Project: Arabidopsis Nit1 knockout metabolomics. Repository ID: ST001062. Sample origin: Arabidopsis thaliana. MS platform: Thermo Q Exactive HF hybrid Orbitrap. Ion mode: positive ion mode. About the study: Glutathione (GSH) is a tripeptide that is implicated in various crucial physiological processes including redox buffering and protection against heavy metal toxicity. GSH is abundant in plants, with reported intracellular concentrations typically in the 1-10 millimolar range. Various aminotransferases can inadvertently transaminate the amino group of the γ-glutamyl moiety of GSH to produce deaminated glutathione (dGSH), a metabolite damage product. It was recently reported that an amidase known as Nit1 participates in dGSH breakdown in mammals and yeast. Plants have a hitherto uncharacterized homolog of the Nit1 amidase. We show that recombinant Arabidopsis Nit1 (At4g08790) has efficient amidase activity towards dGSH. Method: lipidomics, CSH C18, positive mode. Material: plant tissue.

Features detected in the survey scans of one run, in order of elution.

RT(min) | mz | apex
2.00 | 786.4927 | 8.5e5
2.01 | 303.2322 | 7.1e5
2.01 | 146.0636 | 5.3e5
2.02 | 439.3575 | 2.9e6
2.02 | 502.4262 | 8.8e5
2.03 | 377.2666 | 1.1e6
2.03 | 455.3525 | 6.3e5
2.05 | 259.2059 | 2.2e6
2.05 | 617.4206 | 8.9e5
2.06 | 623.4077 | 5.0e6
2.06 | 599.4103 | 1.2e6
2.06 | 437.3417 | 1.0e6
2.06 | 507.2722 | 9.7e5
2.07 | 502.3167 | 5.7e5
2.08 | 530.3483 | 1.0e6
2.08 | 485.2902 | 6.7e5
2.09 | 574.4109 | 5.8e5
2.10 | 560.4320 | 1.7e6
2.10 | 419.3312 | 1.0e6
2.10 | 255.2321 | 9.9e5
2.10 | 287.2008 | 7.0e5
2.10 | 497.3631 | 6.5e5
2.10 | 391.3362 | 5.2e5
2.11 | 524.3719 | 7.7e5
2.15 | 360.3627 | 6.9e5
2.16 | 372.3111 | 2.5e6
2.16 | 684.4221 | 1.7e6
2.16 | 706.4040 | 9.7e5
2.16 | 355.2846 | 9.2e5
2.18 | 600.4177 | 4.6e6
2.18 | 565.4046 | 3.2e6
2.18 | 181.1224 | 1.5e6
2.20 | 141.0005 | 3.0e6
2.20 | 507.2721 | 8.7e5
2.20 | 485.2902 | 7.0e5
2.20 | 442.2780 | 6.4e5
2.22 | 720.4821 | 2.0e6
2.25 | 650.4401 | 6.4e5
2.25 | 581.3996 | 4.9e5
2.27 | 482.4056 | 5.3e5
2.28 | 565.4046 | 4.9e6
2.28 | 623.4076 | 4.1e6
2.28 | 181.1224 | 2.5e6
2.28 | 438.3793 | 7.7e5
2.28 | 801.4767 | 6.3e5
2.28 | 260.2376 | 5.7e5
2.28 | 646.4837 | 5.6e5
2.30 | 256.2636 | 3.6e6
2.30 | 427.3033 | 7.7e5
2.30 | 394.3531 | 6.8e5
2.30 | 678.4351 | 1.9e6
2.30 | 387.2796 | 7.5e5
2.30 | 507.2721 | 6.5e5
2.30 | 350.3267 | 5.7e5
2.32 | 814.5236 | 1.4e6
2.32 | 420.3322 | 5.9e5
2.34 | 555.3686 | 1.2e6
2.36 | 163.1330 | 1.4e6
2.38 | 312.3628 | 2.6e6
2.38 | 702.4714 | 5.9e5
2.39 | 424.2638 | 1.3e6
2.39 | 181.1224 | 2.7e6
2.39 | 681.3669 | 5.7e5
2.39 | 283.2058 | 5.3e5
2.40 | 599.4104 | 1.5e6
2.40 | 617.4206 | 9.0e5
2.40 | 924.1184 | 7.5e5
2.40 | 315.2897 | 7.1e5
2.40 | 794.4586 | 6.0e5
2.40 | 265.2528 | 5.2e5
2.41 | 772.4768 | 1.8e6
2.41 | 360.3475 | 1.1e6
2.41 | 337.2716 | 6.0e5
2.42 | 822.4906 | 8.9e5
2.42 | 497.3631 | 5.0e6
2.42 | 542.4211 | 1.0e6
2.42 | 584.4664 | 8.0e5
2.42 | 801.4756 | 5.2e5
2.45 | 415.2999 | 1.4e6
2.45 | 353.2667 | 6.0e5
2.46 | 313.2740 | 1.2e6
2.46 | 330.3007 | 8.3e5
2.46 | 358.3319 | 6.2e5
2.47 | 284.3314 | 2.5e6
2.48 | 430.3896 | 8.9e5
2.48 | 680.4872 | 3.7e6
2.48 | 702.4697 | 5.1e5
2.49 | 301.1413 | 2.6e6
2.51 | 354.3370 | 1.3e6
2.51 | 131.1625 | 5.9e5
2.51 | 376.3190 | 5.9e5
2.52 | 513.3580 | 4.3e6
2.52 | 535.3400 | 1.9e6
2.52 | 758.4612 | 1.0e6
2.53 | 848.5064 | 1.1e6
2.53 | 565.4047 | 8.5e5
2.56 | 421.2543 | 8.5e5
2.56 | 415.2370 | 6.0e5
2.57 | 544.4366 | 8.3e5
2.58 | 421.3468 | 3.6e6
2.58 | 521.3607 | 3.3e6
2.58 | 683.5443 | 3.1e6
2.58 | 463.3574 | 8.0e5
2.58 | 239.2370 | 6.4e5
2.58 | 369.2405 | 5.6e5
2.59 | 313.2738 | 3.3e6
2.59 | 660.4219 | 3.1e6
2.59 | 593.2766 | 1.2e6
2.59 | 745.5149 | 1.1e6
2.59 | 682.4036 | 8.6e5
2.59 | 1064.3452 | 6.3e5
2.59 | 802.5230 | 5.6e5
2.60 | 706.5025 | 6.0e5
2.62 | 679.4191 | 2.0e6
2.62 | 674.4638 | 1.2e6
2.62 | 583.4152 | 5.2e6
2.62 | 163.1330 | 1.5e6
2.62 | 150.3535 | 7.3e5
2.62 | 585.4221 | 5.7e5
2.62 | 799.4615 | 5.7e5
2.62 | 285.2216 | 5.0e5
2.62 | 150.3574 | 4.9e5
2.64 | 806.4588 | 2.2e6
2.64 | 828.4408 | 9.9e5
2.64 | 801.4768 | 5.1e5
2.65 | 584.4186 | 2.3e6
2.65 | 696.4820 | 1.8e6
2.69 | 163.1330 | 1.4e6
2.69 | 214.0803 | 1.2e6
2.70 | 282.2219 | 1.1e6
2.70 | 214.1018 | 1.1e6
2.71 | 131.1630 | 5.2e5
2.75 | 654.4349 | 4.1e6
2.75 | 324.2172 | 2.8e6
2.75 | 676.4171 | 1.4e6
2.75 | 790.5238 | 1.2e6
2.75 | 497.3630 | 1.1e6
2.75 | 523.3762 | 5.3e5
2.75 | 646.4847 | 6.4e5
2.75 | 698.3991 | 6.4e5
2.75 | 131.1625 | 6.0e5
2.77 | 623.4076 | 3.0e6
2.77 | 600.4174 | 2.9e6
2.77 | 379.2823 | 2.2e6
2.77 | 565.4047 | 8.9e5
2.77 | 181.1224 | 7.9e5
2.78 | 678.4714 | 9.7e5
2.82 | 431.3846 | 5.1e6
2.82 | 408.3088 | 4.3e6
2.82 | 748.4767 | 3.4e6
2.82 | 599.4100 | 2.2e6
2.82 | 270.2430 | 2.2e6
2.82 | 770.4586 | 1.0e6
2.82 | 227.2119 | 6.7e5
2.82 | 430.3645 | 5.9e5
2.82 | 208.1699 | 4.9e5
2.83 | 226.1803 | 3.8e6
2.83 | 244.1911 | 6.8e5
2.83 | 473.4322 | 5.5e5
2.85 | 1059.8454 | 1.1e6
2.85 | 479.3523 | 7.5e5
2.85 | 539.3739 | 6.7e5
2.85 | 409.3466 | 6.3e5
2.85 | 579.3664 | 6.2e5
2.85 | 1059.5945 | 6.0e5
2.86 | 567.4204 | 6.7e5
2.88 | 379.2821 | 4.0e6
2.88 | 374.3268 | 7.1e5
2.88 | 776.5084 | 5.9e5
2.88 | 357.3003 | 5.6e5
2.89 | 824.5450 | 9.7e5
2.89 | 636.4241 | 7.7e5
2.90 | 796.5208 | 1.3e6
2.91 | 623.4076 | 2.3e6
2.91 | 1060.0962 | 1.3e6
2.92 | 801.4774 | 2.2e6
2.92 | 583.4371 | 6.9e5
2.92 | 797.5240 | 6.4e5
2.93 | 301.1412 | 3.2e6
2.93 | 760.4765 | 5.2e5
2.93 | 802.5237 | 5.1e5
2.95 | 479.3517 | 1.1e6
2.95 | 537.3554 | 8.7e5
2.95 | 716.4867 | 5.7e5
2.95 | 326.3056 | 4.9e5
2.95 | 518.3692 | 2.1e6
2.95 | 439.3574 | 1.7e6
2.96 | 850.5213 | 2.7e6
2.96 | 600.4174 | 2.7e6
2.96 | 283.2634 | 1.9e6
2.96 | 794.5339 | 1.5e6
2.96 | 778.5112 | 1.1e6
2.96 | 150.3535 | 7.6e5
2.96 | 150.3574 | 5.0e5
2.97 | 226.1804 | 2.8e6
2.97 | 431.3846 | 2.5e6
2.98 | 244.1910 | 3.7e6
2.98 | 408.3088 | 2.5e6
2.98 | 270.2430 | 2.0e6
2.98 | 270.2795 | 6.1e5
